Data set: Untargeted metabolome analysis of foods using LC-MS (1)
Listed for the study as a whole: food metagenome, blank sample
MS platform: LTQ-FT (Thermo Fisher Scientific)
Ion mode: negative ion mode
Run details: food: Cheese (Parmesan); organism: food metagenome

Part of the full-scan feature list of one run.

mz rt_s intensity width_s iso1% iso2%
448.541 3014 1.1e4 21 - -
527.076 3014 1.1e4 27 - -
450.225 3014 1.1e4 18 - -
565.611 3014 1.1e4 28 - -
269.804 3014 1.1e4 13 - -
690.593 3016 5.6e4 9 - -
1409.749 3016 4.3e4 17 76 -
789.247 3016 4.2e4 11 - -
552.478 3016 3.9e4 11 - -
845.085 3016 2.2e4 32 - -
1343.901 3016 1.9e4 26 - -
519.590 3016 1.8e4 28 74 -
1354.017 3016 1.8e4 26 - -
561.637 3016 1.8e4 38 - -
1255.337 3016 1.7e4 15 - -
539.591 3016 1.6e4 13 - -
424.981 3016 1.3e4 24 - -
448.262 3016 1.3e4 29 - -
1348.939 3019 1.9e4 30 - -
900.950 3019 1.7e4 20 121 -
613.298 3021 5.3e4 19 35 -
1107.596 3021 5.2e4 27 140 -
987.053 3021 1.2e4 15 - -
1003.034 3023 4.9e4 20 85 -
874.951 3023 2.1e4 14 94 -
962.532 3023 1.9e4 20 128 -
1401.249 3023 1.8e4 10 - -
1411.755 3023 1.4e4 13 - -
941.021 3023 1.3e4 16 - -
1359.699 3025 5.2e4 13 - -
1050.528 3025 3.5e4 15 52 19
1247.606 3027 3.0e4 16 103 30
789.218 3027 2.5e4 39 - -
1002.533 3029 4.9e4 18 86 -
869.514 3029 3.2e4 14 47 -
1358.696 3029 2.8e4 13 - -
1466.787 3030 4.8e4 7 89 46
1388.706 3030 1.2e4 12 - -
729.875 3030 1.1e4 12 - -
825.488 3032 5.5e4 16 50 11
789.204 3032 3.0e4 19 - -
1048.534 3032 2.7e4 11 106 -
675.861 3032 1.4e4 12 - -
613.831 3034 3.3e4 9 - -
460.375 3034 1.6e4 9 - -
1209.634 3036 1.6e4 15 101 -
1368.729 3036 1.5e4 14 53 -
1369.395 3036 1.3e4 19 - -
1369.059 3036 1.2e4 21 - -
880.488 3038 3.7e4 15 96 -
897.511 3038 2.5e4 19 48 -
951.445 3038 2.1e4 15 105 -
1179.708 3038 1.7e4 17 94 -
153.897 3038 1.6e4 9 - -
768.521 3040 2.3e4 19 43 26
768.402 3040 1.8e4 19 47 -
768.395 3040 1.8e4 21 48 -
836.456 3040 1.6e4 24 68 -
768.541 3040 1.6e4 21 39 -
1109.548 3040 1.3e4 10 - -
768.381 3040 1.3e4 21 49 -
768.556 3040 1.2e4 21 44 -
768.570 3040 1.1e4 19 47 -
153.697 3042 4.4e4 19 - -
804.445 3042 2.6e4 21 45 32
839.505 3042 1.9e4 15 42 -
789.245 3042 1.8e4 6 - -
952.448 3042 1.6e4 17 - -
690.583 3044 3.2e4 14 - -
613.853 3044 3.2e4 12 - -
424.974 3044 1.6e4 22 - -
460.388 3044 1.5e4 22 - -
1095.612 3044 1.2e4 15 81 -
1107.555 3046 2.5e4 17 66 -
1308.764 3047 3.9e4 15 72 29
768.410 3047 1.9e4 9 - -
1375.661 3047 1.2e4 15 173 -
1152.647 3047 1.1e4 11 - -
967.512 3053 4.5e4 12 93 -
600.250 3053 1.7e4 22 - -
424.982 3053 1.6e4 22 - -
966.531 3055 2.5e4 21 69 24
966.518 3056 1.9e4 19 - -
394.617 3056 1.4e4 17 - -
985.036 3056 1.3e4 23 131 -
966.602 3056 1.1e4 14 55 -
1265.717 3060 1.6e4 16 82 -
690.557 3062 2.7e4 13 - -
613.830 3062 2.7e4 24 - -
1151.611 3062 1.4e4 16 95 -
424.965 3062 1.3e4 24 - -
829.962 3062 1.1e4 14 77 -
1220.651 3064 3.3e4 18 139 -
690.545 3064 2.1e4 9 - -
883.492 3064 1.6e4 20 57 -
789.194 3064 1.5e4 17 - -
1428.686 3064 1.4e4 25 187 -
1091.102 3064 1.4e4 20 142 -
424.957 3064 1.2e4 14 - -
394.606 3064 1.1e4 33 - -
1490.797 3067 3.2e4 24 164 -
687.856 3067 2.6e4 12 61 -
822.418 3072 3.3e4 18 42 -
671.329 3072 3.1e4 24 40 -
942.504 3072 1.4e4 14 82 -
410.229 3074 6.8e4 16 23 -
746.396 3074 2.3e4 22 49 -
1076.105 3074 1.3e4 13 87 -
1167.626 3076 4.8e4 15 123 -
1449.780 3076 2.4e4 12 84 37
1181.622 3076 1.8e4 10 56 -
1182.123 3076 1.2e4 17 86 -
1497.270 3078 3.9e4 10 189 -
1043.057 3080 3.0e4 14 94 -
613.863 3082 1.6e4 10 - -
394.624 3084 1.6e4 36 - -
1135.652 3084 1.5e4 13 68 -
460.391 3084 1.2e4 30 - -
690.573 3088 2.8e4 19 - -
613.837 3088 2.5e4 8 - -
1448.286 3088 2.2e4 17 - -
1486.747 3088 2.1e4 13 147 -
1479.751 3088 2.0e4 17 122 -
552.461 3088 1.8e4 17 - -
610.572 3088 1.7e4 41 - -
424.968 3088 1.6e4 9 - -
1448.785 3088 1.5e4 17 - -
690.547 3088 1.4e4 17 - -
394.613 3088 1.4e4 15 - -
1348.939 3088 1.4e4 21 - -
937.027 3088 1.3e4 13 98 -
1354.015 3088 1.3e4 37 - -
460.382 3088 1.1e4 13 - -
424.979 3090 1.5e4 23 - -
613.854 3092 2.8e4 42 - -
1469.151 3092 1.6e4 5 - -
1369.171 3095 6.1e4 7 257 -
1409.711 3095 5.8e4 13 90 42
1387.226 3095 4.9e4 10 172 -
1442.732 3095 4.4e4 7 85 39
1064.545 3095 2.4e4 14 65 -
552.469 3095 2.0e4 74 - -
1296.174 3097 1.4e4 14 156 -
593.262 3099 2.2e4 22 - -
1050.488 3099 2.2e4 14 72 22
1072.512 3099 1.3e4 16 99 -
1172.161 3101 3.0e4 12 - -
1179.147 3101 2.9e4 14 134 -
1180.649 3101 2.2e4 12 - -
1206.175 3101 2.2e4 12 108 -
690.605 3101 1.6e4 38 - -
424.981 3104 1.5e4 13 - -
1297.676 3104 1.3e4 20 - -
1343.706 3106 2.2e4 16 179 -
731.341 3106 1.7e4 19 57 -
1185.664 3108 6.2e4 8 - -
1170.656 3108 6.0e4 16 138 -
1180.148 3108 2.8e4 14 27 -
1191.678 3109 2.3e4 14 144 -
1207.178 3109 1.7e4 18 - -
1326.160 3109 1.6e4 12 107 -
367.133 3111 4.4e4 32 - -
1156.575 3113 6.5e4 10 - -
1277.164 3113 3.5e4 14 140 -
613.827 3113 3.3e4 11 - -
690.553 3113 3.2e4 20 - -
789.204 3113 2.4e4 14 - -
424.960 3113 1.8e4 25 - -
1404.778 3113 1.5e4 18 - -
1343.904 3113 1.3e4 39 - -
1426.779 3113 1.2e4 20 197 -
460.373 3113 1.2e4 9 - -
688.367 3115 1.5e4 32 - -
1304.732 3115 1.4e4 19 125 -
997.009 3118 1.7e4 16 72 -
1403.776 3118 1.3e4 16 118 -
1157.576 3120 4.7e4 31 - -
951.467 3120 2.6e4 14 91 -
1188.120 3120 2.5e4 16 108 -
388.188 3120 2.2e4 21 31 -
1157.170 3120 1.9e4 21 48 -
1305.736 3120 1.8e4 17 - -
1428.282 3120 1.6e4 16 - -
1190.617 3120 1.6e4 16 130 -
1134.612 3120 1.5e4 25 116 -
1341.197 3120 1.2e4 14 100 -
690.585 3123 3.1e4 45 - -
789.238 3123 2.4e4 53 - -
552.476 3123 2.0e4 9 - -
1156.670 3123 1.7e4 20 75 -
918.486 3123 1.5e4 13 - -
424.984 3123 1.4e4 7 - -
631.393 3123 1.3e4 17 - -
920.772 3123 1.2e4 26 - -
1170.584 3123 1.2e4 16 - -
1314.722 3125 1.3e4 9 140 -
315.193 3127 6.8e4 21 18 -
719.353 3129 4.8e4 16 42 -
789.195 3129 2.2e4 23 - -
1158.581 3131 1.6e4 29 - -
